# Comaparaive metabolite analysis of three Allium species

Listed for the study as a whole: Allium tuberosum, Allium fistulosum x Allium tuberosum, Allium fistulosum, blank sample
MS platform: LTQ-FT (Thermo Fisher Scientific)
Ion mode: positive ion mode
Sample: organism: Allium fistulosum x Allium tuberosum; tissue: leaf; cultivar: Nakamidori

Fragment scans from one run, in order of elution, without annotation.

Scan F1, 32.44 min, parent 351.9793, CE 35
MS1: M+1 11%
155.1563/12;277.1158/23;281.0623/13;282.0264/12;292.0615/15;296.0827/12;307.2307/50;308.1192/16
321.2801/12;323.0222/71;324.0562/46;333.2108/81;334.2370/59;335.2289/18;336.0137/100;336.9622/77
342.9016/12;345.0237/12

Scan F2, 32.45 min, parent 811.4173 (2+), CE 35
666.0496/17;680.1068/46;681.0186/11;722.3492/8;723.1540/10;727.7269/4;736.5750/100;737.5117/18
787.8609/9;788.5593/10;793.2112/7;801.6991/6;994.4962/4;1065.5327/8;1164.5607/19;1165.5452/10
1221.5320/7;1222.4723/5

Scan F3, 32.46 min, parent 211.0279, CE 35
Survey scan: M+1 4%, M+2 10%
73.0342/3;111.1461/4;137.9455/3;145.0774/2;165.1637/4;167.1685/2;169.0852/7;170.1126/4
176.7891/3;179.0911/5;182.0259/7;183.1539/17;192.9360/7;193.8486/6;195.0313/100;197.0343/14
202.2148/14

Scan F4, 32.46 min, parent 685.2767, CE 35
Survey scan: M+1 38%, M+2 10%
265.1223/2;293.0981/8;307.1284/19;325.1088/80;351.1498/21;492.1194/100;518.0649/17

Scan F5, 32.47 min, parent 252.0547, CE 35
117.1165/8;130.1703/5;150.9985/6;182.1639/8;189.1584/5;206.0729/19;207.2426/63;210.9692/100
223.0322/16;223.8111/14;229.1495/10;233.9455/29;235.1956/13;235.9759/17;237.2625/9;240.9703/8
242.9166/30;243.7474/55

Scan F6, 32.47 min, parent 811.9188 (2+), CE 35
666.3831/17;680.2269/44;681.0281/18;723.0168/18;728.2148/5;736.8102/100;737.4122/34;738.0168/8
788.4241/20;789.1175/8;794.0621/8;802.2346/10;1066.5608/7;1164.5814/7;1165.5770/19;1166.6121/7
1221.7722/4;1222.5933/7

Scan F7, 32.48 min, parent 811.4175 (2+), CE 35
666.0250/11;680.0770/46;681.0086/8;722.4125/6;723.1448/9;736.5749/100;737.5180/22;787.9084/10
788.5745/11;793.5939/9;801.6580/8;1065.4299/7;1066.4573/4;1164.5090/15;1165.5420/11;1166.5016/4
1221.5054/6;1222.5811/4

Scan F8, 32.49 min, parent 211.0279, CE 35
123.1503/6;133.1132/6;135.1397/7;136.9876/9;152.0773/5;165.0122/8;166.9500/9;170.0219/5
175.0719/5;177.9885/8;183.1895/15;190.8814/19;193.1222/47;194.1044/6;195.0805/100;196.0601/5
197.0477/24;199.1617/17

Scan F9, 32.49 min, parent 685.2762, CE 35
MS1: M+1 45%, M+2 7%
293.0963/7;299.3186/2;307.1605/21;325.1188/90;351.2013/22;492.1265/100;509.1948/5;518.0788/20

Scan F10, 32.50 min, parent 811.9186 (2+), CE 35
666.4909/10;680.4333/49;681.4451/4;722.8691/7;723.5695/4;736.9577/100;738.0375/7;788.3414/14
789.0367/7;793.6943/8;794.4997/3;801.8748/3;802.4905/4;1066.4559/5;1164.5627/6;1165.5615/13
1166.5870/5;1222.6128/6

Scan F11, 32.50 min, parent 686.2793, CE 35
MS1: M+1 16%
265.2332/4;292.2335/3;293.1928/11;294.2452/5;307.0718/21;308.1216/13;325.1730/98;326.2483/60
351.1303/20;352.1249/16;492.1417/91;493.2026/100;509.1376/7;510.2853/10;518.0552/19;519.1506/16
562.2375/2;668.0967/4

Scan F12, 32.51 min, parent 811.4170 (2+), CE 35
666.0680/12;680.0958/42;681.0848/7;722.6177/13;727.8392/5;736.6205/100;737.5239/14;788.0809/16
789.0569/5;793.3171/6;794.0449/5;801.7081/5;1065.4913/7;1066.5696/5;1164.5288/17;1165.6101/11
1221.5953/7;1222.6106/4

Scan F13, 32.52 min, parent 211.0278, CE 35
81.1054/5;141.0742/10;155.0902/11;165.0710/6;167.1713/5;169.1698/9;170.0141/9;179.1563/11
181.2339/4;182.1917/28;183.1148/15;190.1039/7;193.2433/45;195.0211/100;197.1772/15;199.2305/12
201.7883/11;203.1490/5

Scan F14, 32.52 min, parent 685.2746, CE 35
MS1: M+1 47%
292.1064/2;293.1950/9;299.1628/3;307.0591/15;325.1207/81;351.0724/18;368.1273/4;492.1391/100
509.2468/27;517.4044/4;518.1027/21;561.2192/7;667.2654/4

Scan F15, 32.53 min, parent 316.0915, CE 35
133.1257/2;210.2569/11;211.2157/10;212.1480/3;215.1587/3;239.9949/3;241.2624/6;249.2141/3
250.2100/4;261.2229/5;270.3179/2;273.0947/9;274.7008/7;279.2266/25;284.2923/4;288.0406/7
292.7651/3;297.2619/100

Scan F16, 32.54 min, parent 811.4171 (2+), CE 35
665.8437/8;666.5443/7;680.1007/46;680.9997/9;722.6953/12;727.8184/4;736.5920/100;737.4687/18
788.1310/20;789.1855/5;793.3370/7;801.7773/5;1065.4775/7;1066.5076/4;1164.5737/16;1165.5942/7
1221.6152/6;1222.6597/4

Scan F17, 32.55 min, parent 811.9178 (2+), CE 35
665.9372/5;666.5530/11;680.2934/51;681.0418/22;722.9714/14;728.1434/5;736.7801/100;737.5038/37
788.3913/20;789.0764/9;793.6520/11;802.4991/7;1065.5118/5;1066.5029/9;1164.5770/9;1165.5591/17
1166.5293/7;1222.6176/9

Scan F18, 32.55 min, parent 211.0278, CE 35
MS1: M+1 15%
95.0417/7;127.1338/5;141.0836/23;151.0896/6;166.9367/11;169.2185/6;170.1223/11;175.0983/11
182.0437/16;183.0202/22;190.0385/10;190.7919/12;193.1384/27;195.1396/100;197.1424/20;199.0032/13
201.8089/11;203.1718/4

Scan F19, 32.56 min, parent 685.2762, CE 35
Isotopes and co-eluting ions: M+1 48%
293.1105/4;299.1481/2;307.1799/9;316.1839/3;325.1028/40;342.2312/6;351.1227/11;368.1710/6
492.1260/67;509.1506/100;517.4507/2;518.0986/14;519.3270/3;520.1851/3;535.2025/3;561.1288/22
667.3441/10

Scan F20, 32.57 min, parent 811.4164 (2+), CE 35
666.0813/20;680.0739/77;680.8638/9;722.6710/21;728.0502/6;736.2939/81;737.0533/100;788.0895/23
789.1187/8;793.5905/12;801.9982/9;994.4858/7;1065.4380/10;1066.5171/7;1164.4939/24;1165.5236/16
1221.6084/13;1222.6086/7

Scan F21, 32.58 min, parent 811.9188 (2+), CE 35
666.2663/12;666.9997/5;680.3264/46;681.1418/15;722.8237/11;723.6354/6;728.1308/5;736.8516/100
737.5845/31;788.3417/16;789.0714/9;793.6268/9;802.2741/10;1066.4751/7;1164.5924/6;1165.5811/19
1166.5649/7;1222.6479/7

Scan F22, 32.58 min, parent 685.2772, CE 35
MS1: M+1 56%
220.0879/2;307.1085/3;316.0579/5;325.2052/21;342.1012/5;351.1529/5;368.2220/6;492.0710/35
509.1577/100;517.4231/3;518.2159/10;520.2795/4;534.9802/3;561.2004/22;667.1691/10

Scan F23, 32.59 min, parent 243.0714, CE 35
84.9229/4;151.1735/5;165.1843/5;181.1498/3;183.1914/7;185.0074/3;186.9676/3;193.0480/9
197.1275/13;199.2099/4;201.2412/4;202.0845/47;207.0421/5;211.0747/6;221.0183/4;225.1393/100
227.1232/4;234.9781/18

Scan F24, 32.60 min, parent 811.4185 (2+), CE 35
665.8417/8;666.5571/5;680.0237/45;680.9886/8;722.6384/10;728.0409/5;736.5916/100;737.5174/12
787.9224/9;788.5543/11;793.1347/7;801.7082/4;994.3997/4;1065.4645/8;1066.4802/5;1164.5671/15
1165.5419/9;1221.5388/6

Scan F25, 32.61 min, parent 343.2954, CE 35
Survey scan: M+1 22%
240.2568/100

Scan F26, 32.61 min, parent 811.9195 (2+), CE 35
666.1516/13;666.9592/7;680.4393/61;681.4499/5;722.7755/13;723.5272/5;736.8155/100;737.5978/50
788.3594/15;789.0737/12;793.3344/5;793.9887/5;802.2283/10;1066.5031/7;1164.5361/9;1165.5214/20
1166.5791/7;1222.5780/8

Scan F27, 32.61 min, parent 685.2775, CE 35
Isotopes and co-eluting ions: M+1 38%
299.2302/2;307.1526/3;316.2360/3;325.1971/13;342.2327/5;351.1774/5;368.2124/4;492.1688/30
509.1663/100;518.1243/15;519.4374/3;520.3459/5;535.2686/3;544.2271/2;561.2184/21;667.2037/9
668.3006/2

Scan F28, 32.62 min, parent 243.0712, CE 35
77.0009/4;151.0983/4;173.1147/6;185.1148/7;193.1640/5;197.0322/8;199.0597/7;202.0191/35
207.2421/7;211.1346/6;212.2116/2;219.9250/7;221.9235/11;225.2379/100;227.1125/4;233.9070/2
235.2941/35

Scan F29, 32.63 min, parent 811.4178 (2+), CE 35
666.0013/17;680.1133/83;681.1027/11;722.6132/17;727.7852/6;736.2822/78;737.0766/100;788.0930/27
789.1537/11;793.5983/11;801.8336/9;994.3591/6;1065.4984/13;1066.5493/5;1164.5222/25;1165.5144/14
1221.5918/10;1222.6091/7

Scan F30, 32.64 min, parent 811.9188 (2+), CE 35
666.5927/10;680.2732/44;681.0508/17;722.8476/11;728.5606/4;736.8260/100;737.6234/30;788.5637/23
793.3720/5;794.0776/7;802.2356/9;1065.5140/4;1066.5072/9;1164.4843/6;1165.4961/18;1166.5823/5
1221.7181/4;1222.6525/6

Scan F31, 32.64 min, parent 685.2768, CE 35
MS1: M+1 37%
299.1813/2;307.0414/2;316.2251/4;325.2109/13;342.1932/4;351.0385/8;368.0439/5;442.9655/2
445.0550/3;492.1968/30;509.2004/100;517.5203/7;518.1705/25;520.2538/3;535.1805/3;561.2500/21
667.1684/12;668.2438/2

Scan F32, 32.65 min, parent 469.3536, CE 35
295.0274/5;353.1208/9;355.2094/7;356.8380/9;362.3048/6;383.7445/5;419.7860/8;423.2969/15
424.3080/6;425.0309/31;426.0707/18;428.0557/17;439.2366/9;441.1522/5;444.8374/5;451.1295/24
452.8683/100;453.8655/45

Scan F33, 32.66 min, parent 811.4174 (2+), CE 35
666.0851/13;666.9820/3;680.0565/47;680.9853/8;722.6277/11;727.9286/4;736.5290/100;737.5143/15
788.1154/18;788.9888/4;793.6149/5;801.7232/6;1065.3801/7;1066.4457/3;1164.5574/14;1165.5743/9
1221.5764/5;1222.5164/3

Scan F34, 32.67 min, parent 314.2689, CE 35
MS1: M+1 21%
114.1082/3;132.0227/45;240.2549/11;248.1617/4;260.2644/5;266.3257/3;278.2670/24;296.2618/100

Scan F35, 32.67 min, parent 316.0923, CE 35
132.0645/32;133.0644/15;134.1488/3;211.2205/10;240.2303/2;267.2908/2;279.2314/28;297.2130/100
298.2523/15

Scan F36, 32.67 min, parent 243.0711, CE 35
76.9742/7;165.2071/6;172.1176/4;185.1423/4;186.9763/2;193.1599/5;197.0828/17;202.0586/31
205.1444/6;207.1501/4;211.0348/4;212.9678/5;221.2643/3;225.1107/100;228.7519/4;234.9489/22
236.2067/4

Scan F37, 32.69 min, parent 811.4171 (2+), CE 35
665.8531/7;666.4682/7;680.0753/52;681.0162/11;722.5851/13;727.9544/5;736.6078/100;737.4547/21
788.1248/19;789.1425/5;793.5869/9;801.6436/8;1065.5110/7;1066.4213/5;1164.5707/20;1165.5563/9
1221.4934/7;1222.5977/5

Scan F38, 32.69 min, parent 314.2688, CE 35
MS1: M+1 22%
132.0730/44;142.0780/2;236.2565/3;248.1784/5;260.2798/5;266.3098/5;278.3379/27;286.0859/2
296.2399/100

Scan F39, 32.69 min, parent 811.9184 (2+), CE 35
666.1400/7;667.0561/4;680.4263/45;681.4454/3;722.8107/9;723.5087/5;727.9454/3;736.9724/100
737.9589/9;788.5792/19;793.7054/6;794.4578/3;802.5312/5;1066.5649/4;1164.4960/6;1165.4927/14
1166.5464/6;1222.5564/4

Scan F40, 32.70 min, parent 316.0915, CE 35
114.1099/2;132.0841/36;133.1699/15;223.2770/2;240.2782/3;261.3084/4;279.2939/22;280.3219/4
297.2266/100;298.3430/16

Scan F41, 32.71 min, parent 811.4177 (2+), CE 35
666.0931/14;680.0806/49;680.9932/10;722.3745/7;723.1114/8;727.7103/6;736.5874/100;737.4719/24
788.0791/20;789.0640/5;793.1630/6;801.7135/8;994.4739/5;1065.3872/9;1164.5027/16;1165.5040/12
1221.5162/7;1222.5753/4

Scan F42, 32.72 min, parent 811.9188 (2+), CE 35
666.6044/11;680.2828/44;681.0328/19;722.8525/11;723.6295/6;728.5431/4;736.7842/100;737.4247/31
738.0624/10;788.5759/26;794.1093/9;802.1391/9;1065.4397/5;1066.5120/7;1164.5552/8;1165.5374/19
1166.5405/7;1222.6017/9

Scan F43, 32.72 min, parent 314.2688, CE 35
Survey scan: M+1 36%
113.9685/3;132.1447/45;142.1785/2;210.1825/12;240.2138/15;248.1781/4;250.2883/3;260.2051/5
266.3078/5;278.2335/32;296.2828/100

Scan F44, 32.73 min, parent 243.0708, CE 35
77.0997/3;109.1170/3;151.1295/6;165.1920/7;172.2008/2;177.1937/2;182.9968/3;186.9668/6
191.0938/4;193.0286/2;197.1389/12;202.0231/14;211.0448/10;215.2117/4;219.2143/3;225.1302/100
227.2062/6;234.9253/14

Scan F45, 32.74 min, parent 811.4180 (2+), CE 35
666.1125/14;680.1484/53;681.0948/9;722.6207/13;727.7618/5;736.6019/100;737.5047/18;788.1548/22
789.0789/5;793.1415/7;793.9467/4;801.9963/7;1065.5625/8;1066.4910/4;1164.6410/19;1165.6201/9
1221.5996/7;1222.6031/4

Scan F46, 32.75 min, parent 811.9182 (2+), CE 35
665.9429/5;666.6166/12;680.2722/52;681.0246/21;722.9898/15;728.7693/4;736.8231/100;737.5483/46
788.5980/21;793.6100/10;801.8376/6;802.5268/7;1065.6138/5;1066.5509/8;1164.4985/8;1165.5135/20
1166.5503/6;1222.6196/8

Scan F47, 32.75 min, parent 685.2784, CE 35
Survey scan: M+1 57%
201.1661/2;308.2099/4;319.1350/2;325.1297/14;351.0888/27;492.1315/25;509.1997/2;518.1241/100

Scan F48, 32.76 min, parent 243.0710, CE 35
129.0508/3;142.1229/3;151.1516/7;165.1121/4;173.0037/4;175.2281/2;177.1120/6;183.1192/3
186.2093/4;197.1891/12;199.9046/4;202.0144/18;207.1592/9;210.9865/10;225.0778/100;233.8999/11
235.2305/31;235.9898/2

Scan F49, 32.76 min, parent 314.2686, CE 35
114.0814/3;132.0440/43;210.1844/11;222.2565/2;236.2748/3;248.1122/8;266.2393/4;278.3420/28
286.0591/6;296.2478/100

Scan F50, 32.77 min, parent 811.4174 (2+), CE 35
666.0769/21;679.8176/45;680.5311/51;722.6590/22;728.0586/6;736.3018/92;737.0297/100;788.1254/39
789.0254/7;792.8106/6;793.5413/12;801.6765/10;1065.4906/10;1066.5183/7;1164.5374/28;1165.5765/15
1221.6030/10;1222.5848/7

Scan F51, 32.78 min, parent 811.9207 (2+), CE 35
665.9125/4;666.5714/11;680.2538/49;681.0286/16;723.0182/17;728.1221/7;736.7894/100;737.5262/34
788.6566/26;793.9874/12;801.8746/5;802.6226/6;1065.5300/4;1066.5081/7;1164.4741/8;1165.5432/20
1166.5414/7;1222.5587/7

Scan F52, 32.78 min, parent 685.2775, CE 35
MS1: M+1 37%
201.0995/2;308.2186/5;319.1448/3;325.0670/13;351.1935/31;492.0994/23;509.2083/2;518.1347/100
667.1401/2

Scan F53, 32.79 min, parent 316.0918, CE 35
123.0196/4;132.0257/26;133.0300/20;133.9798/2;210.2200/3;241.0623/14;261.0211/14;267.2833/3
270.1891/3;273.0844/10;274.7213/3;279.2507/36;280.1632/6;294.2998/2;297.2992/100;298.3005/21
300.9023/3;306.8223/2

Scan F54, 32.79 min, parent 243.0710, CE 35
170.1587/2;193.0674/12;197.2046/18;199.1972/5;202.0290/28;207.2094/10;211.0087/13;212.2155/7
215.1101/7;225.1018/100;226.0417/5;227.1025/3;231.0028/3

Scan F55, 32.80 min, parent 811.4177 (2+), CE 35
666.0889/11;680.0900/47;681.0364/10;722.6507/12;728.0807/5;736.5570/100;737.4885/19;788.1895/17
789.0710/5;793.1880/8;794.0682/6;802.0331/5;1065.4841/6;1066.4165/5;1164.5432/16;1165.5721/11
1221.5454/5;1222.5813/5

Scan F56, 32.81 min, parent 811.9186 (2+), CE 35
666.2193/10;666.9777/7;680.3102/50;681.1676/18;722.8704/14;723.5583/6;728.1440/5;736.8409/100
737.4699/22;738.1097/10;788.5390/20;793.7178/8;802.1879/5;1066.5319/8;1164.5947/7;1165.5215/17
1166.5432/8;1222.5613/6

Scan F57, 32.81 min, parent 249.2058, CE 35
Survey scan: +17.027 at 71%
73.0677/3;115.1329/12;117.1294/5;173.0293/37;174.7937/3;193.2480/5;194.8438/2;205.1298/100
206.1590/9;206.9236/5;208.0184/23;219.9142/5;221.0418/26;222.0092/11;223.0098/32;233.0344/13
233.8255/3;239.1101/7

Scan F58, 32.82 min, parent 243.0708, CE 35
131.1628/2;147.1564/2;158.9868/2;174.8935/3;184.8012/2;193.0966/6;197.1734/15;202.0960/14
207.1123/6;211.0423/7;221.9560/5;222.9350/3;225.1059/100;226.1364/2;235.0526/20

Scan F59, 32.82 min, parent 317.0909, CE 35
132.9785/7;242.1636/14;253.1627/7;261.1326/9;262.1279/7;271.2183/28;273.0901/10;275.9946/20
278.8491/23;280.2101/31;281.2343/10;285.0793/13;298.2436/100;299.1530/43;301.1547/15;302.2259/12
308.6719/7;309.3076/11

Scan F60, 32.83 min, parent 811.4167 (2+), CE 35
665.8907/9;666.5888/5;680.0668/50;681.0134/9;722.3033/7;723.0546/8;736.5875/100;737.4694/22
787.8862/12;788.7200/14;793.1761/8;801.7161/5;1065.4894/8;1164.6274/19;1165.6169/10;1166.5304/4
1221.5043/7;1222.6074/5

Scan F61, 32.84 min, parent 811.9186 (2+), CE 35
666.2357/10;667.1069/5;680.2518/49;680.9793/17;722.9777/14;736.8039/100;737.5029/35;788.3060/15
789.0074/13;793.6486/8;802.5036/6;1065.5154/4;1066.5135/9;1164.5665/7;1165.5603/19;1166.5295/7
1221.5654/4;1222.5579/7

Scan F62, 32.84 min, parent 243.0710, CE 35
119.1420/3;151.1291/5;165.1814/4;183.0791/2;197.0467/14;202.0442/15;207.1231/9;211.0204/14
225.1206/100;226.2665/4;234.0179/10

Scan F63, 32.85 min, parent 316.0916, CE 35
132.0396/13;133.0925/13;175.9935/6;241.2301/19;242.1693/10;261.2393/15;270.3150/8;272.9803/20
274.7863/25;279.2459/18;280.2773/8;288.2111/13;292.8052/10;297.3156/100;298.3351/53;300.0911/6
302.6756/25;308.0419/7

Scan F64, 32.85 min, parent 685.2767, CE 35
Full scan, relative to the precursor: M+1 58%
293.2208/2;308.1562/6;325.1563/13;342.3389/2;351.1725/31;441.4094/2;442.4879/3;443.1224/4
444.1179/4;444.9537/5;492.1824/27;509.1899/8;518.1079/100;601.2640/3;663.4377/2;667.1573/7

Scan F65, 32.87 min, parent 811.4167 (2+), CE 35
666.0322/14;666.9507/4;679.8168/26;680.4963/27;722.6282/13;727.5717/4;736.5539/100;737.4052/17
788.2011/17;793.2628/10;794.1979/5;801.7519/7;994.4305/4;1065.4941/7;1164.5588/17;1165.6029/10
1221.5289/7;1222.5797/5

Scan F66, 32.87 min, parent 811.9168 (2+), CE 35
666.2459/12;667.0273/5;680.2324/46;681.0521/20;722.8050/12;723.5486/7;736.7852/100;737.4856/38
788.5418/24;793.6948/11;794.5225/4;802.1641/8;1065.4309/4;1066.5503/8;1164.5400/8;1165.5306/18
1166.5562/8;1222.5735/9

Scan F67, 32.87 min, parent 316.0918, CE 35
132.1662/12;134.9939/4;211.2372/5;237.0539/4;241.2840/12;242.3068/5;261.1931/11;270.1704/5
273.0866/8;279.2454/16;283.0614/5;288.0785/13;290.0569/4;297.3130/100;298.3594/27;300.1633/5
306.8745/10;313.8021/4

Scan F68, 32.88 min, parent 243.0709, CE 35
77.0603/4;169.1082/3;192.8804/6;197.2471/21;198.9480/4;201.9921/18;207.1614/8;210.9593/7
225.1090/100;228.1653/2;233.8937/7;235.1866/14

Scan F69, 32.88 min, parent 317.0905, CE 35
119.1558/20;198.9912/17;209.2141/14;238.8730/19;241.9392/42;261.0395/24;262.0801/22;271.2374/97
273.1287/18;275.9486/33;281.1554/32;285.2025/39;289.1632/24;298.2713/100;299.2430/38;301.2856/54
302.2585/19;307.9662/21

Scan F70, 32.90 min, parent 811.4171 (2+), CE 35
666.0665/12;679.8162/23;680.5334/27;722.5674/11;728.1555/4;736.6115/100;737.5544/14;788.1608/18
789.1423/4;793.1456/8;802.0680/5;1065.4863/7;1066.5498/5;1164.5375/13;1165.5137/8;1166.5658/3
1221.4963/7;1222.6416/5

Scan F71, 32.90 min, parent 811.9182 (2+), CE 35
666.2829/11;667.0092/6;680.2516/50;681.0519/23;722.8531/11;723.6462/5;728.2449/6;736.7617/100
737.5330/44;788.5390/26;793.7711/11;802.2349/8;1066.3933/7;1164.7168/12;1165.6160/15;1166.5894/8
1222.5388/7;1223.6074/4

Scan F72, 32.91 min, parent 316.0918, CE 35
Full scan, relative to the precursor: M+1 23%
132.0792/9;133.1142/9;136.1384/4;213.2437/9;222.9346/16;250.1238/4;257.9899/6;261.0762/13
269.1677/4;272.9182/6;274.8724/11;278.1478/4;279.2428/34;280.1206/10;283.2958/5;287.9236/8
297.2641/100;298.2037/31

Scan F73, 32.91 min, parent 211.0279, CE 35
84.1031/4;128.9147/3;141.1852/11;147.1589/5;155.1322/6;165.0547/6;167.0007/6;175.2257/7
179.1228/6;181.8237/12;183.0864/7;190.1824/17;193.0852/17;195.0064/100;196.1046/8;196.9022/6
199.1607/7;203.9639/6

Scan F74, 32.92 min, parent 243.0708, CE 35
151.1889/2;165.1914/3;183.1180/2;193.1119/3;197.1488/10;202.0591/14;207.0535/7;210.9868/7
225.0884/100;229.1569/3;234.2491/6
